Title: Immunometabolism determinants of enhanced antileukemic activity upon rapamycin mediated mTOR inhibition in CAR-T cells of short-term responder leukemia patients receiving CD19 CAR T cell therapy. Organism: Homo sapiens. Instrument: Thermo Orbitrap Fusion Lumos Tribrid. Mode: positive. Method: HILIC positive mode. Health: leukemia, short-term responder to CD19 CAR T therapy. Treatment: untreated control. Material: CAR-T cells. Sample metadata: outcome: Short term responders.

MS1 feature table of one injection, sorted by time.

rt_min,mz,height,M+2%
3.64,718.5747,3.2e5,-
3.64,651.5348,2.2e5,-
3.65,747.6094,2.3e5,-
3.66,136.0617,1.3e6,-
3.66,467.3013,3.0e5,-
3.66,211.0825,1.8e5,-
3.66,141.0910,1.4e5,-
3.68,211.9974,1.5e5,-
3.69,630.5536,2.6e5,-
3.69,804.5735,1.4e5,-
3.70,733.5567,4.1e5,-
3.70,648.4623,3.7e5,-
3.70,112.0505,3.3e5,-
3.70,653.5499,2.9e5,-
3.70,784.5478,1.7e5,-
3.70,812.5774,1.6e5,-
3.70,297.0826,1.4e5,-
3.71,196.1444,2.6e5,-
3.71,230.2480,2.2e5,-
3.72,341.3050,1.3e5,-
3.73,732.5535,9.0e5,-
3.73,137.0790,6.0e5,-
3.75,720.5894,2.4e5,-
3.75,736.5762,1.4e5,-
3.76,121.9661,1.1e6,-
3.76,169.0971,1.8e5,-
3.76,284.3313,1.5e5,-
3.76,340.3479,1.4e5,-
3.77,631.5650,2.9e5,-
3.77,200.2373,1.9e5,-
3.77,449.1490,1.7e5,-
3.78,318.1913,1.5e5,-
3.79,282.2793,3.4e5,-
3.79,102.1229,2.0e5,-
3.79,173.0710,1.7e5,-
3.80,136.0617,1.2e6,-
3.80,489.3146,2.9e5,-
3.80,178.2876,2.1e5,-
3.81,100.0757,7.8e5,-
3.81,764.5700,1.6e5,-
3.82,734.5687,9.5e5,-
3.82,228.0198,6.3e5,-
3.82,100.1121,1.4e5,-
3.83,489.8161,1.5e5,-
3.84,118.1226,3.1e5,-
3.84,748.5811,1.4e5,-
3.84,302.3056,1.3e5,-
3.85,121.9661,1.4e6,-
3.85,628.5382,2.5e5,-
3.85,591.5348,1.4e5,-
3.85,74.0981,1.4e5,-
3.86,244.2636,2.5e5,-
3.86,254.0243,1.5e5,-
3.87,136.0618,1.2e6,-
3.87,127.0866,7.5e5,-
3.87,655.5654,2.0e5,-
3.88,139.1230,8.3e5,-
3.90,786.5627,2.0e5,-
3.91,103.9553,1.3e6,-
3.91,181.0334,1.4e5,-
3.92,125.0597,1.3e5,-
3.93,251.0776,3.2e5,-
3.94,137.0458,3.3e5,-
3.95,629.5499,4.9e5,-
3.95,185.9587,3.4e5,-
3.95,104.9923,3.1e5,-
3.95,760.5486,1.6e5,-
3.96,102.1313,7.2e5,-
3.96,144.9886,4.0e5,-
3.96,337.1428,1.8e5,-
3.96,74.0983,1.5e5,-
3.96,665.4605,1.5e5,-
3.97,706.5377,5.2e5,-
3.97,627.5347,4.7e5,-
3.97,633.5809,1.7e5,-
3.98,113.0709,4.6e5,-
4.01,511.3275,2.0e5,-
4.02,103.9553,1.1e6,-
4.02,734.5327,1.4e5,-
4.02,632.5690,1.3e5,-
4.02,102.1231,2.5e5,-
4.03,127.0865,8.2e5,-
4.03,81.0447,7.9e5,-
4.03,194.1175,1.5e5,-
4.04,130.1590,9.5e5,-
4.04,139.1230,8.3e5,-
4.05,210.0091,3.4e5,-
4.05,692.5587,1.7e5,-
4.06,762.5636,8.1e5,-
4.06,102.1309,7.2e5,-
4.06,152.1070,1.4e5,-
4.07,144.9850,3.8e5,-
4.07,153.1386,1.4e5,-
4.08,121.9661,1.5e6,-
4.08,103.9553,1.5e6,-
4.08,105.9535,6.8e5,-
4.08,123.9643,6.6e5,-
4.08,97.0760,6.3e5,-
4.08,113.0709,5.6e5,-
4.08,144.9881,4.1e5,-
4.08,268.9234,3.0e5,-
4.08,146.9871,2.1e5,-
4.08,299.1621,1.9e5,-
4.09,606.5540,1.1e6,-
4.09,100.0757,7.2e5,-
4.09,763.5671,4.1e5,-
4.10,166.0975,7.6e5,-
4.10,74.0980,1.4e5,-
4.12,147.9774,1.9e5,-
4.13,127.0865,8.6e5,-
4.13,99.0553,7.4e5,-
4.13,266.9251,3.3e5,-
4.13,702.2127,1.5e5,-
4.14,81.0447,7.6e5,-
4.14,100.0757,7.4e5,-
4.15,139.1229,7.7e5,-
4.15,321.3154,1.5e5,-
4.17,99.0552,7.9e5,-
4.17,144.9896,2.9e5,-
4.18,119.0685,4.0e5,-
4.20,102.1219,1.6e5,-
4.21,137.0790,7.8e5,-
4.22,100.0757,6.9e5,-
4.22,232.9982,3.2e5,-
4.22,701.5588,2.7e5,-
4.22,129.1022,1.5e5,-
4.22,256.2637,1.3e5,-
4.23,136.0618,1.1e6,-
4.23,127.0865,8.7e5,-
4.23,99.0553,8.5e5,-
4.23,81.0447,6.9e5,-
4.24,144.9850,2.0e5,-
4.24,270.1449,1.5e5,-
4.25,681.4842,1.9e5,-
4.25,734.5332,1.5e5,-
4.27,815.6964,4.2e5,-
4.28,214.9876,1.8e5,-
4.29,121.9661,1.1e6,-
4.30,97.0760,6.3e5,-
4.30,187.9569,1.8e5,-
4.31,113.0709,6.2e5,-
4.31,137.0458,2.8e5,-
4.31,118.1356,1.4e5,-
4.32,127.0865,9.4e5,-
4.32,139.1229,7.5e5,-
4.32,86.0600,6.3e5,-
4.32,254.0243,1.7e5,-
4.32,136.0617,9.7e5,-
4.32,97.0760,6.4e5,-
4.32,113.0457,2.2e5,-
4.33,99.0553,8.4e5,-
4.34,102.1313,7.2e5,-
4.36,121.9661,1.0e6,-
4.36,139.1229,7.5e5,-
4.37,533.3405,1.7e5,-
4.40,81.0447,8.1e5,-
4.40,113.0709,7.7e5,-
4.42,145.0972,2.9e5,-
4.42,675.5434,2.6e5,-
4.43,100.0757,7.7e5,-
4.44,146.9831,1.9e5,-
4.45,811.6687,2.3e5,-
4.45,137.0710,1.4e5,-
4.46,125.0709,4.2e5,-
4.48,86.0600,1.5e6,-
4.48,121.9661,1.1e6,-
4.48,97.0760,6.9e5,-
4.48,238.1915,1.7e5,-
4.49,139.1230,8.0e5,-
4.49,102.1222,2.5e5,-
4.49,151.0615,1.5e5,-
4.49,227.0094,1.4e5,-
4.49,410.2388,1.3e5,-
4.51,184.1082,1.3e5,-
4.52,680.4801,3.7e5,-
4.52,297.0827,1.4e5,-
4.53,97.0760,7.4e5,-
4.54,816.7012,1.9e5,-
4.55,127.0866,1.3e6,-
4.55,113.0709,8.5e5,-
4.55,100.0757,6.8e5,-
4.56,555.3538,1.9e5,-
4.57,121.9661,1.4e6,-
4.58,274.9552,2.1e5,-
4.60,127.0865,1.3e6,-
4.60,813.6839,1.1e6,-
4.61,100.0757,6.5e5,-
4.61,103.1339,1.6e5,-
4.61,301.2933,1.4e5,-
4.62,75.0997,4.6e5,-
4.63,689.5591,1.6e5,-
4.63,117.1022,1.4e5,-
4.64,121.9661,1.2e6,-
4.64,182.1904,1.7e5,-
4.64,146.9871,1.4e5,-
4.67,102.1345,1.5e5,-
4.68,283.2827,1.7e5,-
4.69,81.0447,7.7e5,-
4.69,136.0617,5.3e5,-
4.70,139.1230,8.2e5,-
